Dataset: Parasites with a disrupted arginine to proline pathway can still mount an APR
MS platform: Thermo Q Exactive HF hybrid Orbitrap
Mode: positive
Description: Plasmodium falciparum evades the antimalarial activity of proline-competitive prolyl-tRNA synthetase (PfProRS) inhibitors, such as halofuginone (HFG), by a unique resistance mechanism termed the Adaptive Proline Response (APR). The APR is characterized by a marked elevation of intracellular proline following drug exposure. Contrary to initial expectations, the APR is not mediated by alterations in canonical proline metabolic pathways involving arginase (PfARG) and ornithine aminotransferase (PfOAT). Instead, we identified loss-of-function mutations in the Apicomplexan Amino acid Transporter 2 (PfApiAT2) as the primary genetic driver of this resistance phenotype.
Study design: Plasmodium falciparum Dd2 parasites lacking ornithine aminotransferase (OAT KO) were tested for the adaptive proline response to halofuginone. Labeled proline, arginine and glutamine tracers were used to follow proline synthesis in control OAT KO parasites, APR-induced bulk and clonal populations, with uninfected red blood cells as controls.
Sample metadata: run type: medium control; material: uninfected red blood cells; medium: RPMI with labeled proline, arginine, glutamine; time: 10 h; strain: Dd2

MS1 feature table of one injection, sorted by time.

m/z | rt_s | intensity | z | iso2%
135.080 | 117 | 2.1e6 | - | -
133.065 | 118 | 5.0e5 | - | -
107.085 | 118 | 1.4e6 | - | -
433.330 | 119 | 1.1e6 | 1 | -
521.512 | 119 | 9.7e5 | 1 | -
163.075 | 119 | 6.8e5 | - | -
560.501 | 119 | 5.7e5 | 1 | -
146.060 | 119 | 5.3e5 | - | -
536.504 | 119 | 5.1e5 | 1 | -
451.341 | 119 | 4.4e5 | 1 | -
102.128 | 119 | 1.7e6 | - | -
196.170 | 119 | 3.0e6 | - | -
488.300 | 119 | 6.7e5 | - | -
397.200 | 119 | 1.9e6 | 1 | -
295.117 | 119 | 1.8e6 | 1 | -
107.085 | 119 | 1.5e6 | 1 | -
91.054 | 119 | 1.5e6 | 1 | -
103.802 | 119 | 1.1e6 | - | -
637.623 | 119 | 9.7e5 | 1 | 12
450.321 | 119 | 9.2e5 | 1 | -
437.193 | 120 | 3.8e6 | 1 | 3
100.076 | 120 | 2.8e6 | - | -
103.801 | 120 | 1.2e6 | - | -
108.058 | 120 | 7.0e5 | - | -
108.059 | 120 | 5.9e5 | - | -
611.249 | 120 | 5.4e5 | 1 | -
388.196 | 120 | 2.9e6 | 1 | -
409.174 | 120 | 9.0e5 | - | -
403.247 | 120 | 8.9e5 | 1 | -
133.065 | 120 | 8.7e5 | 1 | -
239.127 | 120 | 4.4e5 | - | -
226.180 | 120 | 7.8e5 | - | -
404.219 | 120 | 1.0e6 | 1 | -
198.185 | 121 | 3.8e6 | - | -
158.027 | 121 | 1.3e6 | - | -
383.326 | 121 | 1.3e6 | 1 | -
432.252 | 121 | 1.0e6 | 1 | -
478.196 | 121 | 6.9e5 | 1 | -
247.226 | 121 | 6.4e5 | 1 | -
420.346 | 121 | 5.9e5 | 1 | -
290.159 | 121 | 4.0e5 | - | -
269.128 | 122 | 3.2e6 | 1 | -
74.096 | 122 | 1.2e6 | - | -
196.170 | 122 | 3.2e6 | - | -
271.107 | 123 | 1.3e6 | - | -
387.252 | 123 | 4.2e5 | - | -
310.061 | 123 | 3.5e6 | 1 | -
192.138 | 123 | 1.7e6 | 1 | -
354.336 | 123 | 1.3e6 | 1 | -
399.321 | 123 | 7.2e5 | 1 | -
538.483 | 123 | 6.8e5 | 1 | -
223.976 | 123 | 5.6e5 | - | -
283.050 | 123 | 5.5e5 | - | -
429.190 | 123 | 3.4e6 | 1 | 3
297.133 | 123 | 1.6e6 | 1 | -
284.294 | 123 | 1.3e6 | 1 | -
237.992 | 123 | 9.4e5 | - | -
390.312 | 123 | 8.6e5 | 1 | 28
287.138 | 123 | 7.9e5 | 1 | -
327.263 | 123 | 6.9e5 | - | -
338.092 | 123 | 4.6e5 | - | -
369.078 | 123 | 4.5e5 | - | -
350.326 | 123 | 4.3e5 | - | -
446.217 | 124 | 3.3e6 | 1 | 5
256.118 | 124 | 9.6e5 | - | -
474.248 | 124 | 6.6e5 | 1 | -
224.091 | 124 | 5.3e5 | - | -
352.320 | 125 | 1.7e6 | 1 | -
462.212 | 125 | 1.6e6 | 1 | -
445.185 | 125 | 1.4e6 | 1 | -
277.200 | 125 | 9.1e5 | - | -
171.138 | 125 | 8.3e5 | - | -
294.227 | 125 | 7.7e5 | 1 | -
256.263 | 125 | 6.6e5 | 1 | -
249.206 | 125 | 6.4e5 | - | -
336.310 | 125 | 6.3e5 | - | -
228.232 | 125 | 5.9e5 | - | -
319.284 | 125 | 4.2e5 | - | -
447.273 | 125 | 2.9e6 | 1 | -
717.613 | 125 | 1.5e6 | 1 | 11
329.149 | 125 | 6.9e5 | - | -
225.148 | 125 | 4.5e5 | - | -
291.252 | 125 | 1.1e6 | 1 | -
308.279 | 125 | 1.1e6 | 1 | -
109.101 | 125 | 8.0e5 | - | -
169.086 | 125 | 6.1e5 | - | -
183.113 | 125 | 4.1e5 | - | -
141.091 | 125 | 5.2e5 | - | -
200.201 | 126 | 4.3e5 | - | -
199.181 | 126 | 2.4e6 | 1 | -
448.232 | 126 | 2.1e6 | 1 | -
123.081 | 126 | 1.7e6 | - | -
172.170 | 126 | 1.2e6 | 1 | -
235.190 | 126 | 1.1e6 | - | -
431.279 | 126 | 1.1e6 | 1 | -
336.325 | 126 | 9.1e5 | 1 | -
101.060 | 126 | 8.1e5 | - | -
183.102 | 126 | 7.9e5 | - | -
293.195 | 126 | 7.8e5 | - | -
97.065 | 126 | 7.7e5 | - | -
317.113 | 126 | 7.0e5 | - | -
345.144 | 126 | 6.9e5 | 1 | -
115.075 | 126 | 6.7e5 | - | -
95.085 | 126 | 6.5e5 | - | -
155.107 | 126 | 5.9e5 | - | -
235.154 | 126 | 5.9e5 | - | -
380.336 | 126 | 5.7e5 | - | -
394.352 | 126 | 5.4e5 | - | -
482.384 | 126 | 5.0e5 | 1 | -
279.180 | 126 | 5.0e5 | - | -
331.128 | 126 | 4.6e5 | - | -
181.122 | 126 | 4.5e5 | - | -
195.138 | 126 | 4.5e5 | - | -
227.128 | 126 | 4.3e5 | - | -
137.096 | 126 | 4.1e5 | - | -
449.289 | 126 | 4.0e5 | - | -
301.118 | 126 | 3.3e6 | 1 | -
195.088 | 126 | 2.2e6 | 1 | -
279.093 | 126 | 2.1e6 | 1 | -
333.144 | 126 | 1.7e6 | 1 | -
183.078 | 126 | 1.7e6 | - | -
326.305 | 126 | 1.6e6 | 1 | -
431.206 | 126 | 1.6e6 | 1 | -
282.279 | 126 | 7.6e5 | 1 | -
533.280 | 126 | 7.4e5 | 1 | -
347.159 | 126 | 6.5e5 | - | -
153.077 | 126 | 6.3e5 | - | -
368.264 | 126 | 6.2e5 | - | -
298.274 | 126 | 5.2e5 | - | -
272.113 | 126 | 5.0e5 | - | -
438.378 | 126 | 4.9e5 | - | -
316.284 | 126 | 4.9e5 | - | -
424.363 | 126 | 4.7e5 | - | -
240.123 | 126 | 4.2e5 | - | -
476.264 | 126 | 4.1e5 | - | -
300.289 | 126 | 3.0e6 | 1 | -
181.026 | 126 | 3.0e6 | 1 | -
214.180 | 126 | 1.4e6 | 1 | -
267.159 | 126 | 5.7e5 | - | -
167.107 | 126 | 4.8e5 | - | -
211.169 | 126 | 4.7e5 | - | -
391.149 | 126 | 4.6e5 | - | -
163.133 | 127 | 3.5e6 | 1 | 4
226.180 | 127 | 2.9e6 | 1 | -
244.190 | 127 | 2.7e6 | 1 | -
147.931 | 127 | 2.0e6 | - | -
188.958 | 127 | 1.9e6 | - | -
190.957 | 127 | 1.7e6 | - | -
198.053 | 127 | 1.7e6 | - | -
256.097 | 127 | 1.5e6 | 1 | 11
377.045 | 127 | 1.1e6 | - | -
212.092 | 127 | 1.0e6 | - | -
198.076 | 127 | 9.0e5 | - | -
172.133 | 127 | 8.9e5 | - | -
446.053 | 127 | 8.3e5 | - | -
211.133 | 127 | 8.2e5 | - | -
700.571 | 127 | 7.2e5 | 1 | -
217.107 | 127 | 6.8e5 | - | -
715.063 | 127 | 6.8e5 | - | -
107.070 | 127 | 6.6e5 | - | -
212.164 | 127 | 6.2e5 | - | -
360.060 | 127 | 5.5e5 | - | -
230.102 | 127 | 5.3e5 | - | -
285.046 | 127 | 5.3e5 | - | -
153.091 | 127 | 5.2e5 | - | -
121.101 | 127 | 5.1e5 | - | -
251.164 | 127 | 4.9e5 | - | -
319.128 | 127 | 4.9e5 | - | -
242.211 | 127 | 4.9e5 | - | -
497.060 | 127 | 4.7e5 | - | -
717.060 | 127 | 4.7e5 | - | -
193.159 | 127 | 4.5e5 | - | -
314.305 | 127 | 4.2e5 | - | -
230.175 | 127 | 4.2e5 | - | -
139.075 | 127 | 4.0e5 | - | -
207.159 | 127 | 2.3e6 | 1 | 16
149.931 | 127 | 2.0e6 | - | -
369.351 | 127 | 1.8e6 | - | -
385.346 | 127 | 8.6e5 | - | -
336.053 | 127 | 6.9e5 | - | -
179.040 | 127 | 5.5e5 | - | -
448.050 | 127 | 4.9e5 | - | -
401.341 | 127 | 6.0e5 | 1 | -
462.349 | 128 | 6.8e5 | 1 | 32
370.354 | 128 | 4.8e5 | - | -
84.081 | 128 | 1.5e6 | 1 | -
158.027 | 129 | 2.0e6 | 1 | 5
216.085 | 129 | 1.1e6 | 1 | -
118.065 | 129 | 8.8e5 | - | -
141.000 | 129 | 8.1e5 | 1 | -
499.057 | 130 | 4.8e5 | - | -
177.043 | 132 | 4.8e5 | - | -
342.044 | 132 | 4.2e5 | - | -
250.988 | 132 | 2.5e6 | - | -
338.050 | 132 | 1.3e6 | - | -
340.047 | 132 | 1.0e6 | - | -
713.066 | 132 | 7.8e5 | - | -
444.056 | 132 | 7.2e5 | - | -
711.069 | 132 | 6.7e5 | - | -
100.076 | 135 | 3.0e6 | - | -
